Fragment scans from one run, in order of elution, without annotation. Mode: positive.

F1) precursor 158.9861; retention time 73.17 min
56.965 : 10 | 58.961 : 31 | 69.889 : 5 | 72.081 : 7 | 76.933 : 57 | 90.977 : 15 | 94.944 : 14 | 97.992 : 37 | 113.964 : 4 | 115.047 : 8 | 116.002 : 28 | 117.960 : 100 | 117.998 : 8 | 118.967 : 4 | 134.012 : 11 | 135.970 : 10 | 136.008 : 10 | 139.018 : 7 | 158.986 : 12.

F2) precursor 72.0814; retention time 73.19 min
53.039 : 2 | 55.019 : 1 | 55.055 : 35 | 56.050 : 2 | 57.058 : 10 | 70.066 : 2 | 72.081 : 100.

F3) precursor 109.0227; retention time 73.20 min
70.942 : 4 | 77.002 : 50 | 82.065 : 4 | 86.007 : 100 | 95.012 : 5 | 98.014 : 3 | 109.023 : 6.

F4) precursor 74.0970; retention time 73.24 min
56.050 : 53 | 57.034 : 20 | 57.045 : 4 | 74.097 : 100.

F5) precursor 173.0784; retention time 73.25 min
55.055 : 2 | 56.965 : 14 | 69.034 : 2 | 70.949 : 1 | 72.937 : 2 | 86.097 : 14 | 90.904 : 50 | 108.914 : 4 | 113.964 : 7 | 121.041 : 2 | 130.046 : 4 | 130.064 : 2 | 131.930 : 44 | 131.975 : 10 | 149.940 : 31 | 149.985 : 2 | 173.078 : 100.

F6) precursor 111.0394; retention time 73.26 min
56.965 : 7 | 60.045 : 4 | 77.999 : 9 | 78.999 : 15 | 79.018 : 4 | 87.004 : 15 | 88.005 : 100 | 97.010 : 22 | 99.014 : 4.

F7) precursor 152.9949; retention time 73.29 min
56.965 : 6 | 70.942 : 74 | 83.050 : 6 | 88.953 : 19 | 89.002 : 6 | 111.968 : 100 | 129.979 : 15 | 152.995 : 14.

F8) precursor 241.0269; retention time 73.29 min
55.055 : 5 | 56.965 : 27 | 57.071 : 7 | 61.029 : 4 | 71.086 : 4 | 72.937 : 30 | 79.054 : 6 | 81.071 : 7 | 85.029 : 4 | 90.977 : 5 | 95.086 : 13 | 97.065 : 4 | 101.064 : 3 | 104.993 : 4 | 107.086 : 4 | 113.964 : 100 | 128.951 : 5 | 130.966 : 8 | 131.974 : 9 | 154.990 : 8 | 176.914 : 7 | 194.924 : 5 | 200.001 : 5 | 200.022 : 5 | 223.168 : 5.

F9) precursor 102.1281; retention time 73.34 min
56.965 : 100 | 61.008 : 8 | 70.013 : 38 | 79.018 : 43 | 88.024 : 7 | 102.128 : 15.

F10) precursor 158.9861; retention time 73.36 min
56.965 : 9 | 58.961 : 28 | 72.081 : 7 | 76.928 : 7 | 76.933 : 54 | 90.977 : 16 | 94.944 : 14 | 97.992 : 37 | 106.041 : 3 | 115.047 : 10 | 116.002 : 30 | 117.960 : 100 | 117.997 : 6 | 134.012 : 10 | 135.970 : 12 | 136.008 : 9 | 139.018 : 5 | 158.986 : 11.

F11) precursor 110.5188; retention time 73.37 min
72.937 : 5 | 77.999 : 56 | 78.999 : 4 | 87.004 : 100 | 88.004 : 22 | 90.948 : 4 | 96.010 : 5 | 97.010 : 5 | 99.014 : 4.

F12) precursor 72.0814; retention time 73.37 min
53.039 : 2 | 55.018 : 2 | 55.055 : 36 | 56.050 : 2 | 57.058 : 12 | 70.066 : 1 | 72.081 : 100.

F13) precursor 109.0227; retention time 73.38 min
70.942 : 4 | 77.002 : 51 | 82.066 : 5 | 86.007 : 100 | 89.008 : 3 | 109.023 : 5.

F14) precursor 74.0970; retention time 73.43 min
56.050 : 52 | 57.034 : 22 | 57.045 : 4 | 74.097 : 100.

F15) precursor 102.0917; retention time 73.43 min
56.965 : 100 | 61.008 : 6 | 70.013 : 37 | 79.018 : 45 | 88.024 : 10 | 102.091 : 5.

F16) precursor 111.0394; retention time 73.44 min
56.965 : 6 | 60.045 : 4 | 77.999 : 6 | 78.999 : 18 | 79.018 : 5 | 87.004 : 12 | 88.005 : 100 | 97.010 : 21 | 99.013 : 3.

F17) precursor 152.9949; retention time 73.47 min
56.965 : 6 | 70.942 : 72 | 83.050 : 6 | 88.953 : 19 | 89.002 : 6 | 111.968 : 100 | 112.018 : 3 | 129.979 : 14 | 152.995 : 13.

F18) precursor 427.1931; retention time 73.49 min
64.978 : 3 | 69.905 : 18 | 69.908 : 4 | 86.097 : 4 | 195.062 : 5 | 213.073 : 16 | 237.109 : 3 | 265.971 : 4 | 299.110 : 5 | 323.145 : 6 | 427.192 : 100.

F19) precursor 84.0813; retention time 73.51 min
55.055 : 2 | 56.050 : 21 | 67.055 : 2 | 84.081 : 100.

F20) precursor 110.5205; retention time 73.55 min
72.938 : 6 | 77.999 : 56 | 78.999 : 5 | 87.004 : 100 | 88.005 : 28 | 90.948 : 4 | 96.010 : 4 | 97.010 : 5 | 99.014 : 3.

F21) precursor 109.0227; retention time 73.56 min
67.055 : 3 | 70.942 : 4 | 74.998 : 3 | 77.002 : 54 | 82.065 : 4 | 86.007 : 100 | 88.953 : 3 | 95.012 : 4 | 98.013 : 4 | 109.022 : 6.

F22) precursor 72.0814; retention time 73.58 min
53.039 : 2 | 55.018 : 1 | 55.055 : 37 | 56.050 : 2 | 57.058 : 12 | 70.066 : 2 | 72.081 : 100.

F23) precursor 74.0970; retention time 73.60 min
56.050 : 54 | 57.034 : 20 | 57.045 : 4 | 74.097 : 100.

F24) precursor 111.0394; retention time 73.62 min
56.965 : 7 | 60.045 : 3 | 77.999 : 8 | 78.999 : 15 | 79.018 : 3 | 87.004 : 13 | 88.005 : 100 | 97.010 : 25 | 99.013 : 4.

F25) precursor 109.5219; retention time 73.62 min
72.938 : 5 | 77.999 : 52 | 86.007 : 4 | 87.004 : 100 | 96.010 : 5.

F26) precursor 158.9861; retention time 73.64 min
56.965 : 9 | 58.961 : 25 | 72.081 : 6 | 76.933 : 51 | 90.977 : 17 | 94.944 : 12 | 97.992 : 33 | 100.076 : 4 | 106.042 : 6 | 113.964 : 3 | 115.047 : 11 | 116.002 : 26 | 117.960 : 100 | 117.998 : 6 | 118.967 : 4 | 134.012 : 9 | 135.970 : 11 | 136.008 : 9 | 139.017 : 6 | 158.986 : 12.

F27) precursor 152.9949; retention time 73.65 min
56.965 : 7 | 70.942 : 71 | 83.050 : 6 | 88.953 : 17 | 89.002 : 5 | 111.968 : 100 | 129.979 : 16 | 152.995 : 12.

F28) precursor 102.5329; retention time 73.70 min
56.965 : 100 | 59.061 : 7 | 61.008 : 7 | 69.963 : 13 | 70.013 : 37 | 79.018 : 36 | 88.023 : 10.

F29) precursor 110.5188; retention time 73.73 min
72.937 : 7 | 77.999 : 58 | 78.999 : 5 | 87.004 : 100 | 88.005 : 32 | 90.948 : 4 | 96.010 : 5 | 97.010 : 5.

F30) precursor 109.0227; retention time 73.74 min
67.055 : 3 | 70.942 : 4 | 77.002 : 50 | 82.065 : 4 | 86.007 : 100 | 88.952 : 4 | 95.012 : 4 | 98.013 : 4 | 109.022 : 5.

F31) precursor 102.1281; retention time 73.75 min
56.965 : 100 | 61.008 : 10 | 70.013 : 36 | 79.018 : 41 | 88.023 : 9 | 102.128 : 14.

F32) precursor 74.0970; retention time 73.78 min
56.050 : 51 | 57.034 : 21 | 57.045 : 3 | 74.097 : 100.

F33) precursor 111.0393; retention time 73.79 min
56.965 : 6 | 60.045 : 4 | 77.999 : 7 | 78.999 : 17 | 79.018 : 4 | 87.004 : 16 | 88.005 : 100 | 90.008 : 3 | 97.010 : 21 | 100.014 : 3.

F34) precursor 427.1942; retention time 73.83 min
64.978 : 3 | 86.097 : 4 | 99.119 : 2 | 195.063 : 6 | 213.074 : 10 | 237.110 : 12 | 281.100 : 4 | 299.110 : 4 | 323.146 : 12 | 427.192 : 100.

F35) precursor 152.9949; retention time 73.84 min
56.965 : 6 | 70.942 : 75 | 83.049 : 6 | 88.953 : 18 | 89.002 : 4 | 111.968 : 100 | 129.979 : 13 | 152.995 : 13.

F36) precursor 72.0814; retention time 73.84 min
53.039 : 1 | 55.055 : 33 | 56.050 : 2 | 57.058 : 11 | 70.066 : 2 | 72.081 : 100.

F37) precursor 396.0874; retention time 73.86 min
62.982 : 22 | 104.009 : 17 | 104.992 : 35 | 132.987 : 9 | 144.039 : 9 | 154.969 : 3 | 172.034 : 10 | 216.024 : 30 | 286.090 : 3 | 336.065 : 100 | 396.087 : 54.

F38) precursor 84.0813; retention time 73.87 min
55.055 : 2 | 56.050 : 21 | 67.055 : 2 | 84.081 : 100.

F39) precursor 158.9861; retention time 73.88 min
56.965 : 10 | 58.961 : 31 | 72.081 : 6 | 76.933 : 52 | 90.977 : 20 | 94.944 : 14 | 97.992 : 46 | 113.964 : 3 | 115.047 : 10 | 116.002 : 35 | 117.960 : 100 | 117.998 : 8 | 118.967 : 3 | 134.012 : 10 | 135.970 : 10 | 136.008 : 13 | 139.018 : 8 | 158.986 : 11.

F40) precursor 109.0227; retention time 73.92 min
67.996 : 3 | 70.942 : 4 | 77.002 : 53 | 82.065 : 4 | 86.007 : 100 | 95.012 : 5 | 98.013 : 3 | 109.022 : 5.

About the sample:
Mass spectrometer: Q Exactive Plus
Study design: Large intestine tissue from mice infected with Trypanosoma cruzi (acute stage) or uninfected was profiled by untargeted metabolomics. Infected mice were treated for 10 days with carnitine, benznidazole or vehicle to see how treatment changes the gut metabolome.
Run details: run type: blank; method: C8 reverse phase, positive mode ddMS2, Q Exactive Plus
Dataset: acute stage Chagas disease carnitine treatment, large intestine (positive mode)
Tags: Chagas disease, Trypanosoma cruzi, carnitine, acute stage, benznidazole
